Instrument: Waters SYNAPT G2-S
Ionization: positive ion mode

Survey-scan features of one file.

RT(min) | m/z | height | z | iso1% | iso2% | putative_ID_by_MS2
1.75 | 834.595 | 6.0e5 | 1 | 38 | - | C48H85NO8P+
1.75 | 833.585 | 5.9e5 | - | - | - |
1.75 | 820.580 | 4.2e4 | - | - | - |
1.75 | 843.509 | 2.9e4 | - | - | - |
1.75 | 818.566 | 2.9e4 | - | - | - |
1.75 | 822.528 | 2.7e4 | - | - | - |
1.75 | 794.564 | 1.9e4 | - | - | - |
1.84 | 782.565 | 1.5e6 | 1 | 45 | - |
1.84 | 623.500 | 1.5e5 | 1 | 40 | - |
1.84 | 766.532 | 1.2e5 | - | - | - |
1.84 | 798.531 | 1.2e5 | - | - | - |
1.84 | 768.549 | 8.9e4 | 1 | 37 | - |
1.84 | 778.534 | 8.9e4 | - | - | - |
1.84 | 599.500 | 3.4e4 | 1 | 43 | - |
1.84 | 575.500 | 9.0e3 | - | - | - |
1.90 | 496.338 | 6.2e6 | - | - | - | LPC 16:0, C24H50NO7P [M+H]+
1.90 | 184.073 | 4.3e5 | - | - | - |
1.90 | 478.327 | 3.3e5 | - | - | - |
1.90 | 547.354 | 5.3e4 | - | - | - |
1.90 | 504.341 | 4.8e4 | - | - | - |
1.90 | 497.233 | 4.3e4 | - | - | - |
1.90 | 465.284 | 4.3e4 | - | - | - |
1.90 | 484.280 | 3.4e4 | - | - | - |
1.90 | 385.272 | 2.8e4 | - | - | - |
1.90 | 464.312 | 2.0e4 | - | - | - |
1.90 | 541.259 | 2.0e4 | 1 | 32 | - |
1.90 | 585.285 | 1.9e4 | - | - | - |
1.90 | 629.312 | 1.6e4 | - | - | - |
1.90 | 476.308 | 1.1e4 | - | - | - |
1.90 | 561.311 | 8.4e3 | - | - | - |
1.90 | 583.297 | 8.2e3 | - | - | - |
1.98 | 478.260 | 2.9e4 | 1 | 31 | - |
1.98 | 497.301 | 1.8e4 | - | - | - |
1.98 | 460.250 | 1.8e4 | 1 | 30 | - |
1.98 | 365.156 | 1.1e4 | - | - | - |
1.98 | 515.311 | 9.0e3 | - | - | - |
1.98 | 450.266 | 8.8e3 | - | - | - |
1.98 | 664.342 | 8.1e3 | - | - | - |
2.04 | 480.276 | 3.9e5 | 1 | 25 | - |
2.04 | 596.297 | 1.2e5 | - | - | - |
2.04 | 496.270 | 7.2e4 | 1 | 27 | - |
2.04 | 498.286 | 6.1e4 | 1 | 29 | - |
2.04 | 552.236 | 1.9e4 | - | - | - |
2.04 | 267.144 | 1.5e4 | - | - | - |
2.04 | 355.262 | 1.4e4 | - | - | - |
2.19 | 123.055 | 2.5e5 | 1 | 6 | - |
2.25 | 153.066 | 2.0e4 | 1 | 11 | - |
2.25 | 453.208 | 1.8e4 | - | - | - |
2.25 | 409.182 | 1.4e4 | - | - | - |
2.33 | 136.039 | 2.0e4 | 1 | 9 | - |
2.33 | 298.096 | 8.2e3 | 1 | 15 | - |
2.33 | 629.311 | 7.8e3 | - | - | - |
2.39 | 250.093 | 1.0e5 | 1 | 10 | 2 |
2.39 | 136.062 | 7.0e4 | 1 | 6 | - | C5H6N5+
2.39 | 796.521 | 3.1e4 | 1 | 44 | - |
2.39 | 846.530 | 1.1e4 | - | - | - |
2.39 | 822.533 | 9.2e3 | 1 | 46 | - |
2.47 | 684.199 | 1.3e4 | - | - | - |
2.53 | 285.097 | 9.7e3 | - | - | - |
2.60 | 167.093 | 1.3e4 | 1 | 12 | - |
2.68 | 426.356 | 2.6e4 | 1 | 26 | - |
2.68 | 448.340 | 2.0e4 | 1 | 28 | - |
2.74 | 806.566 | 2.6e5 | 1 | 48 | 25 | C46H80NO8P [M+H]+
2.74 | 782.566 | 1.5e5 | 1 | 45 | 29 |
2.74 | 538.277 | 5.3e4 | 1 | 30 | 8 |
2.74 | 780.550 | 4.8e4 | 1 | 45 | - |
2.74 | 832.581 | 3.2e4 | - | - | - | PC 40:7, C48H82NO8P [M+H]+
2.74 | 804.549 | 3.0e4 | 1 | 51 | - |
2.74 | 810.594 | 2.1e4 | - | - | - |
2.74 | 424.340 | 1.9e4 | 1 | 26 | - |
2.74 | 465.281 | 1.4e4 | - | - | - |
2.82 | 758.566 | 2.1e5 | 1 | 45 | - | PC 34:2, C42H80NO8P [M+H]+
2.82 | 400.340 | 1.3e4 | 1 | 29 | - |
2.88 | 462.265 | 1.0e6 | 1 | 25 | 8 |
2.88 | 554.252 | 3.5e5 | 1 | 25 | 13 |
2.88 | 337.252 | 9.8e4 | 1 | 24 | 4 |
2.88 | 319.241 | 2.7e4 | 1 | 23 | 6 |
2.88 | 536.242 | 2.2e4 | 1 | 27 | 20 |
2.88 | 209.132 | 1.1e4 | 1 | 18 | - |
2.88 | 465.266 | 9.9e3 | 1 | 37 | - |
2.88 | 429.238 | 8.3e3 | 1 | 30 | - |
2.97 | 592.208 | 1.5e5 | 1 | 24 | 20 |
3.09 | 137.046 | 1.4e4 | 1 | 8 | - |
3.23 | 183.113 | 1.3e4 | - | - | - |
3.31 | 568.337 | 3.2e5 | 1 | 28 | 9 | LPC 22:6, C30H50NO7P [M+H]+
3.31 | 550.326 | 9.0e3 | 1 | 33 | - |
3.38 | 524.368 | 4.9e5 | 1 | 24 | 4 | LPC 18:0, C26H54NO7P [M+H]+
3.38 | 544.337 | 3.3e5 | 1 | 27 | 25 | LPC 20:4, C28H50NO7P [M+H]+
3.38 | 606.293 | 7.0e4 | - | - | - |
3.38 | 584.303 | 1.6e4 | 1 | 18 | 10 |
3.38 | 590.319 | 1.6e4 | 1 | 31 | 15 |
3.38 | 506.358 | 1.6e4 | 1 | 25 | - |
3.38 | 564.324 | 1.2e4 | - | - | - |
3.38 | 608.298 | 1.1e4 | 1 | 18 | - |
3.38 | 526.325 | 1.0e4 | 1 | 30 | - |
3.46 | 522.352 | 3.7e5 | 1 | 23 | - |
3.46 | 136.062 | 8.7e4 | 1 | 6 | - |
3.46 | 498.286 | 2.7e4 | - | - | - |
3.46 | 510.353 | 1.7e4 | 1 | 26 | - |
3.46 | 504.341 | 1.1e4 | 1 | 32 | - |
3.52 | 520.337 | 6.0e5 | 1 | 25 | - | LPC 18:2, C26H50NO7P [M+H]+
3.52 | 184.073 | 6.7e4 | 1 | 5 | - |
3.52 | 104.107 | 3.6e4 | 1 | 5 | - |
3.52 | 502.327 | 1.7e4 | 1 | 28 | - |
3.52 | 497.303 | 8.3e3 | - | - | - |
3.58 | 496.338 | 1.9e6 | 1 | 24 | 4 | LPC 16:0, C24H50NO7P [M+H]+
3.58 | 478.327 | 6.5e4 | 1 | 24 | 5 |
3.58 | 478.260 | 1.3e4 | 1 | 33 | - |
3.58 | 460.250 | 1.0e4 | 1 | 28 | - |
3.66 | 494.322 | 5.0e4 | 1 | 25 | - |
3.73 | 564.310 | 1.1e4 | - | - | - |
3.81 | 526.290 | 3.2e4 | 1 | 27 | 12 |
3.81 | 627.531 | 1.0e4 | 1 | 44 | - |
3.87 | 502.290 | 4.0e4 | 1 | 28 | 16 |
3.87 | 482.321 | 2.1e4 | 1 | 27 | - |
3.87 | 564.246 | 1.0e4 | 1 | 27 | - |
3.87 | 484.280 | 7.8e3 | - | - | - |
3.95 | 480.307 | 1.7e4 | 1 | 28 | - |
3.95 | 540.245 | 1.6e4 | 1 | 32 | 19 |
4.01 | 268.103 | 2.2e4 | 1 | 13 | - |
4.01 | 520.271 | 2.0e4 | 1 | 28 | 7 |
4.01 | 518.261 | 9.9e3 | 1 | 31 | - |
4.08 | 534.293 | 6.8e5 | 1 | 23 | 9 |
4.08 | 558.293 | 2.0e5 | 1 | 25 | - |
4.08 | 518.319 | 1.9e5 | 1 | 22 | - | C24H50NNaO7P+
4.08 | 560.307 | 1.3e5 | 1 | 22 | - |
4.08 | 542.319 | 6.0e4 | 1 | 27 | - |
4.08 | 796.521 | 2.1e4 | 1 | 44 | - |
4.08 | 459.246 | 2.0e4 | - | - | - |
4.08 | 532.277 | 2.0e4 | 1 | 28 | - |
4.08 | 475.220 | 1.9e4 | 1 | 21 | 12 |
4.08 | 844.522 | 1.7e4 | 1 | 48 | 38 |
4.08 | 820.521 | 1.4e4 | 1 | 47 | - |
4.08 | 476.272 | 9.2e3 | 1 | 24 | - |
4.08 | 478.290 | 8.7e3 | 1 | 27 | - |
4.08 | 580.277 | 8.2e3 | 1 | 35 | - |
4.08 | 798.532 | 8.1e3 | 1 | 30 | - |
4.16 | 562.323 | 2.0e5 | 1 | 25 | 8 |
4.16 | 592.208 | 1.5e5 | 1 | 25 | 21 |
4.16 | 606.293 | 1.4e5 | 1 | 29 | 15 |
4.16 | 582.293 | 1.2e5 | 1 | 26 | 22 |
4.16 | 576.234 | 9.2e4 | 1 | 26 | 14 |
4.16 | 566.319 | 3.5e4 | 1 | 29 | - |
4.16 | 590.319 | 3.4e4 | 1 | 32 | - |
4.16 | 454.291 | 2.5e4 | 1 | 24 | - |
4.16 | 492.246 | 2.1e4 | 1 | 26 | 13 |
4.16 | 560.260 | 1.4e4 | 1 | 33 | - |
4.16 | 436.280 | 1.2e4 | 1 | 27 | - |
4.16 | 113.034 | 1.1e4 | - | - | - |
4.30 | 227.141 | 1.0e4 | 1 | 19 | - |
4.30 | 302.195 | 9.3e3 | 1 | 17 | - |
4.36 | 463.269 | 2.1e5 | - | - | - |
4.36 | 465.268 | 9.8e3 | 1 | 26 | - |
4.45 | 652.334 | 4.2e4 | 1 | 35 | 12 |
4.51 | 137.046 | 2.5e6 | 1 | 5 | - |
4.51 | 119.035 | 6.7e4 | 1 | 5 | - |
4.51 | 110.035 | 5.4e4 | 1 | 5 | - |
4.51 | 120.019 | 8.1e3 | - | - | - |
4.65 | 634.253 | 1.3e5 | 1 | 30 | 15 |
4.65 | 618.279 | 4.9e4 | 1 | 31 | 10 |
4.94 | 332.330 | 6.1e4 | 1 | 25 | - |
4.94 | 304.299 | 3.4e4 | - | - | - |
4.94 | 360.361 | 8.3e3 | 1 | 30 | - |
5.00 | 240.102 | 3.5e5 | 1 | 13 | 1 |
5.00 | 596.297 | 1.0e5 | 1 | 29 | 10 |
5.00 | 552.307 | 1.9e4 | 1 | 32 | 5 |
5.00 | 760.217 | 7.9e3 | 1 | 52 | - |
5.14 | 160.075 | 2.8e4 | 1 | 12 | - |
5.14 | 166.072 | 2.2e4 | 1 | 11 | - |
5.14 | 152.057 | 9.8e3 | - | - | - |
5.20 | 225.123 | 4.0e4 | 1 | 13 | - |
5.20 | 758.565 | 3.3e4 | 1 | 43 | - | PC 34:2, C42H80NO8P [M+H]+
5.20 | 243.133 | 2.5e4 | 1 | 13 | - |
5.20 | 806.566 | 1.9e4 | 1 | 51 | - |
5.20 | 782.565 | 1.8e4 | 1 | 46 | - |
5.20 | 260.185 | 1.6e4 | 1 | 17 | - |
5.20 | 207.112 | 1.4e4 | - | - | - |
5.20 | 165.102 | 9.1e3 | - | - | - |
5.28 | 377.144 | 1.3e5 | 1 | 18 | 3 | C17H21N4O6+
5.28 | 415.100 | 2.7e4 | 1 | 17 | - |
5.28 | 760.579 | 1.2e4 | 1 | 39 | 13 |
5.28 | 517.213 | 8.8e3 | - | - | - |
5.28 | 399.126 | 8.3e3 | - | - | - |
5.28 | 784.579 | 8.2e3 | 1 | 32 | - |
5.34 | 570.279 | 2.1e4 | 1 | 33 | 11 |
5.34 | 832.237 | 1.0e4 | 1 | 82 | 72 |
5.43 | 534.293 | 7.8e4 | 1 | 23 | 10 |
5.43 | 558.293 | 2.1e4 | 1 | 27 | - |
5.43 | 526.310 | 1.6e4 | 1 | 28 | - |
5.43 | 562.323 | 1.4e4 | 1 | 32 | - |
5.43 | 796.521 | 1.3e4 | 1 | 43 | - |
5.43 | 560.306 | 1.3e4 | - | - | - |
5.43 | 606.292 | 9.8e3 | 1 | 29 | - |
5.43 | 820.520 | 7.7e3 | - | - | - |
5.43 | 844.521 | 7.7e3 | - | - | - |
5.49 | 634.252 | 2.7e4 | 1 | 37 | - |
5.49 | 546.280 | 2.3e4 | 1 | 28 | 24 |
5.49 | 618.278 | 1.2e4 | - | - | - |
5.55 | 316.211 | 1.9e4 | 1 | 20 | - |
5.63 | 341.304 | 1.0e5 | 1 | 20 | 3 |
5.63 | 583.321 | 6.5e4 | 1 | 26 | 6 |
5.63 | 565.311 | 5.5e4 | 1 | 28 | 7 |
5.63 | 361.272 | 3.0e4 | 1 | 21 | - |
5.63 | 227.139 | 8.8e3 | - | - | - |
5.69 | 603.290 | 1.1e5 | 1 | 30 | 10 |
5.69 | 639.287 | 3.1e4 | 1 | 28 | 12 |
5.69 | 659.256 | 3.0e4 | 1 | 29 | - |
5.69 | 621.300 | 1.9e4 | 1 | 31 | - |
5.69 | 623.313 | 1.7e4 | 1 | 26 | - |
5.69 | 643.282 | 1.3e4 | 1 | 37 | 28 |
5.69 | 585.280 | 1.1e4 | - | - | - |
5.69 | 616.343 | 9.8e3 | 1 | 31 | - |
5.69 | 661.265 | 9.0e3 | - | - | - |
5.69 | 269.226 | 8.7e3 | 1 | 25 | - |
5.77 | 339.288 | 1.5e4 | - | - | - |
5.77 | 581.305 | 1.0e4 | 1 | 35 | - |
5.77 | 563.295 | 9.2e3 | - | - | - |
5.91 | 355.262 | 1.5e5 | 1 | 24 | 3 |
5.91 | 207.113 | 8.7e4 | 1 | 12 | - |
5.91 | 313.273 | 3.2e4 | 1 | 19 | - |
5.91 | 373.272 | 2.9e4 | 1 | 21 | - |
5.91 | 160.133 | 1.8e4 | 1 | 11 | - |
5.91 | 537.280 | 1.6e4 | - | - | - |
5.91 | 208.042 | 1.5e4 | 1 | 12 | - |
5.91 | 313.084 | 1.5e4 | - | - | - |
5.91 | 555.290 | 1.5e4 | 1 | 35 | - |
5.91 | 120.081 | 1.5e4 | 1 | 10 | - |
5.91 | 351.040 | 9.1e3 | - | - | - |
5.91 | 447.248 | 8.9e3 | 1 | 30 | - |
5.91 | 101.060 | 8.2e3 | - | - | - |
5.97 | 246.170 | 1.1e5 | 1 | 13 | 2 |
5.97 | 611.255 | 1.0e4 | 1 | 26 | - |
6.03 | 304.211 | 1.5e4 | 1 | 22 | - |
6.03 | 187.096 | 1.1e4 | 1 | 13 | - |
6.12 | 338.189 | 3.0e4 | 1 | 19 | - |
6.12 | 382.178 | 2.7e4 | 1 | 19 | - |
6.12 | 460.249 | 7.7e3 | - | - | - |
6.18 | 173.128 | 4.8e4 | 1 | 10 | - |
6.18 | 290.159 | 3.8e4 | 1 | 15 | - |
6.18 | 361.273 | 2.1e4 | 1 | 26 | - |
6.18 | 246.123 | 1.4e4 | - | - | - |
6.18 | 385.272 | 8.2e3 | 1 | 30 | - |
6.18 | 302.195 | 8.1e3 | 1 | 19 | - |
6.26 | 570.280 | 7.0e4 | 1 | 27 | 9 | C28H45NO9P+
6.26 | 552.269 | 1.3e4 | 1 | 33 | 9 |
6.26 | 608.234 | 1.1e4 | 1 | 31 | - |
6.32 | 307.043 | 1.4e6 | 1 | 10 | 7 |
6.32 | 291.069 | 3.1e5 | 1 | 10 | 1 | C10H12N4O5 [M+Na]+
6.32 | 559.148 | 1.5e5 | 1 | 21 | 4 | C20H24N8NaO10+
6.32 | 546.280 | 2.7e4 | 1 | 25 | 21 |
6.32 | 526.311 | 1.8e4 | 1 | 23 | 7 |
6.40 | 137.046 | 2.9e6 | 1 | 5 | - |
6.40 | 159.028 | 9.4e4 | 1 | 6 | - |
6.40 | 341.304 | 8.3e4 | 1 | 20 | 3 |
6.40 | 603.290 | 7.4e4 | 1 | 30 | 11 |
6.40 | 119.035 | 6.9e4 | 1 | 5 | - |
6.40 | 175.001 | 6.4e4 | 1 | 5 | 7 |
6.40 | 583.321 | 6.4e4 | 1 | 26 | 6 |
6.40 | 110.035 | 5.8e4 | 1 | 5 | - |
6.40 | 565.310 | 5.0e4 | 1 | 28 | - |
6.40 | 639.287 | 2.2e4 | 1 | 28 | 11 | C33H38F3N6O4+
6.40 | 659.256 | 1.9e4 | 1 | 29 | - |
6.40 | 623.313 | 1.9e4 | 1 | 26 | - |
6.40 | 339.288 | 1.7e4 | 1 | 23 | - |
6.40 | 621.300 | 1.7e4 | 1 | 29 | - |
6.40 | 581.306 | 1.5e4 | 1 | 25 | - |
6.40 | 643.282 | 1.3e4 | 1 | 31 | 23 |
6.40 | 269.087 | 1.2e4 | - | - | - |
6.40 | 563.295 | 1.1e4 | - | - | - |
6.40 | 661.268 | 7.8e3 | 1 | 25 | - |
6.40 | 498.280 | 7.8e3 | - | - | - |
6.46 | 313.273 | 3.7e4 | 1 | 21 | - |
6.46 | 537.279 | 2.2e4 | 1 | 28 | - |
6.46 | 555.290 | 2.2e4 | 1 | 28 | - |
6.46 | 329.025 | 8.9e3 | 1 | 12 | - |
6.46 | 344.999 | 8.0e3 | - | - | - |
6.52 | 305.160 | 1.6e4 | 1 | 23 | - |
6.52 | 611.256 | 9.8e3 | - | - | - |
6.60 | 232.154 | 1.0e5 | 1 | 11 | - |
6.60 | 173.081 | 1.0e4 | - | - | - |
6.74 | 382.178 | 5.0e5 | 1 | 18 | 5 |
6.74 | 120.081 | 4.2e5 | 1 | 7 | - |
6.74 | 338.189 | 2.9e5 | 1 | 17 | 5 |
6.74 | 462.265 | 2.2e5 | 1 | 25 | 2 | C26H40NO4S+
6.74 | 185.098 | 5.5e4 | 1 | 16 | 5 |
6.74 | 103.054 | 5.4e4 | 1 | 8 | - |
6.74 | 480.276 | 3.8e4 | 1 | 31 | 5 |
6.74 | 536.240 | 2.0e4 | 1 | 25 | - |
6.74 | 337.252 | 1.8e4 | 1 | 32 | - |
6.74 | 554.252 | 1.5e4 | 1 | 30 | 18 |
6.74 | 558.223 | 1.5e4 | 1 | 31 | - |
6.74 | 574.197 | 1.2e4 | - | - | - |
6.74 | 166.086 | 1.2e4 | - | - | - |
6.74 | 520.267 | 1.2e4 | 1 | 30 | 7 |
6.74 | 694.146 | 8.7e3 | - | - | - |
6.80 | 179.067 | 4.5e4 | 1 | 8 | - |
6.80 | 191.085 | 1.3e4 | - | - | - |
6.88 | 188.070 | 3.1e5 | 1 | 10 | - |
6.88 | 146.060 | 1.9e5 | 1 | 8 | - | C9H8NO+
6.88 | 118.065 | 6.5e4 | 1 | 9 | - |
6.88 | 144.081 | 5.8e4 | 1 | 10 | - |
6.88 | 170.060 | 2.4e4 | - | - | - |
6.88 | 104.107 | 2.0e4 | - | - | - |
6.88 | 159.091 | 1.6e4 | 1 | 13 | - |
6.88 | 143.073 | 1.1e4 | - | - | - |
6.88 | 132.081 | 1.0e4 | 1 | 14 | - |
6.88 | 150.077 | 8.4e3 | - | - | - |
6.88 | 142.065 | 8.3e3 | - | - | - |
6.94 | 158.118 | 1.5e6 | 1 | 7 | - |
7.00 | 196.073 | 2.0e5 | 1 | 8 | 6 |
7.00 | 337.209 | 6.9e4 | - | - | - |
7.00 | 180.099 | 6.0e4 | 1 | 8 | - |
7.08 | 307.043 | 1.0e6 | 1 | 10 | 7 |
7.08 | 246.181 | 5.2e5 | 1 | 10 | 1 |
7.08 | 420.134 | 4.4e5 | 1 | 17 | 11 |
7.08 | 404.160 | 1.0e5 | 1 | 20 | 6 |
7.08 | 153.041 | 9.2e4 | 1 | 6 | - |
7.08 | 175.002 | 5.3e4 | 1 | 5 | 6 |
7.08 | 360.077 | 2.8e4 | - | - | - |
7.08 | 228.952 | 2.8e4 | - | - | - |
7.08 | 136.014 | 2.6e4 | - | - | - |
7.08 | 333.066 | 2.5e4 | 1 | 17 | 11 |
7.08 | 278.132 | 2.3e4 | 1 | 16 | - |
7.08 | 100.076 | 1.6e4 | - | - | - |
7.08 | 332.205 | 1.2e4 | - | - | - |
7.08 | 322.081 | 1.1e4 | - | - | - |
7.08 | 361.061 | 9.5e3 | - | - | - |
7.08 | 301.143 | 9.2e3 | - | - | - |
7.15 | 244.079 | 9.5e4 | 1 | 8 | - |
7.15 | 138.054 | 1.9e4 | 1 | 8 | - |
7.15 | 266.161 | 1.8e4 | 1 | 16 | 18 |
7.15 | 276.180 | 1.7e4 | - | - | - |
7.15 | 260.052 | 1.0e4 | - | - | - |
7.15 | 284.136 | 8.6e3 | - | - | - |
7.15 | 230.070 | 8.3e3 | 1 | 13 | - |
7.23 | 167.082 | 3.9e4 | 1 | 11 | - |
7.23 | 159.113 | 3.7e4 | - | - | - |
7.23 | 430.314 | 1.2e4 | - | - | - |
7.23 | 153.065 | 1.2e4 | - | - | - |
7.23 | 155.081 | 1.0e4 | - | - | - |
7.23 | 125.071 | 8.5e3 | - | - | - |
7.29 | 144.102 | 1.1e6 | 1 | 6 | - |
7.29 | 182.058 | 2.6e5 | 1 | 6 | - |
7.29 | 166.084 | 1.1e5 | - | - | - |
7.29 | 323.193 | 1.3e4 | - | - | - |
7.37 | 152.057 | 2.6e5 | - | - | - | C5H6N5O+
7.37 | 322.054 | 1.0e5 | - | - | - |
7.37 | 283.162 | 5.6e4 | - | - | - |
7.37 | 135.030 | 3.5e4 | - | - | - |
7.43 | 118.086 | 1.1e6 | 1 | 5 | - |
7.43 | 156.042 | 2.9e5 | 1 | 5 | 6 |
7.43 | 140.068 | 2.0e5 | 1 | 5 | - |
7.43 | 257.147 | 1.6e5 | - | - | - |
7.43 | 112.052 | 2.3e4 | - | - | - |
7.43 | 218.138 | 1.6e4 | - | - | - |
7.43 | 216.054 | 1.6e4 | - | - | - |
7.43 | 273.120 | 1.0e4 | - | - | - |
7.43 | 132.102 | 9.6e3 | 1 | 6 | - |
7.62 | 167.048 | 1.2e5 | 1 | 5 | 4 |
7.62 | 150.022 | 8.2e3 | - | - | - |
7.70 | 104.107 | 2.1e5 | 1 | 7 | - |
7.90 | 229.154 | 1.7e4 | - | - | - |
7.90 | 200.121 | 1.7e4 | 1 | 11 | - |
7.90 | 141.048 | 1.5e4 | - | - | - |
7.90 | 282.067 | 9.1e3 | - | - | - |
7.96 | 201.933 | 8.4e3 | - | - | - |
8.04 | 137.071 | 6.4e4 | - | - | - |
8.04 | 379.142 | 2.7e4 | 1 | 18 | - |
8.04 | 335.152 | 2.0e4 | - | - | - |
8.04 | 439.099 | 9.7e3 | 1 | 18 | - |
8.10 | 157.097 | 1.5e4 | - | - | - |
8.18 | 262.164 | 1.7e5 | 1 | 11 | - |
8.18 | 138.055 | 1.2e5 | 1 | 7 | - |
8.18 | 120.102 | 6.1e4 | 1 | 6 | - |
8.18 | 102.091 | 2.7e4 | 1 | 7 | - |
8.18 | 184.144 | 8.2e3 | - | - | - |
8.32 | 204.123 | 2.1e5 | 1 | 8 | - |
8.32 | 136.076 | 8.2e4 | 1 | 8 | - |
8.32 | 119.049 | 6.2e4 | 1 | 8 | - |
8.32 | 123.044 | 4.3e4 | - | - | - |
8.32 | 147.044 | 3.8e4 | - | - | - |
8.32 | 165.054 | 3.0e4 | 1 | 11 | - |
8.32 | 145.049 | 1.8e4 | - | - | - |
8.32 | 811.028 | 1.5e4 | 1 | 23 | 36 |
8.32 | 430.155 | 1.3e4 | - | - | - |
8.32 | 182.081 | 1.1e4 | - | - | - |
8.32 | 118.065 | 8.9e3 | - | - | - |
8.38 | 401.249 | 1.1e4 | - | - | - |
8.44 | 414.000 | 3.3e4 | 1 | 6 | 16 |
8.44 | 288.986 | 2.0e4 | - | - | - |
8.44 | 108.011 | 1.6e4 | - | - | - |
8.44 | 398.027 | 1.4e4 | - | - | - |
8.52 | 773.074 | 2.0e5 | 1 | 16 | 26 |
8.52 | 126.022 | 1.0e5 | 1 | 4 | - |
8.52 | 366.057 | 6.6e4 | 1 | 13 | - |
8.52 | 789.045 | 1.5e4 | 1 | 36 | 42 |
8.52 | 163.977 | 1.4e4 | - | - | - |
8.52 | 251.036 | 1.4e4 | - | - | - |
8.52 | 152.071 | 1.4e4 | - | - | - |
8.52 | 539.018 | 1.3e4 | 1 | 17 | 25 |
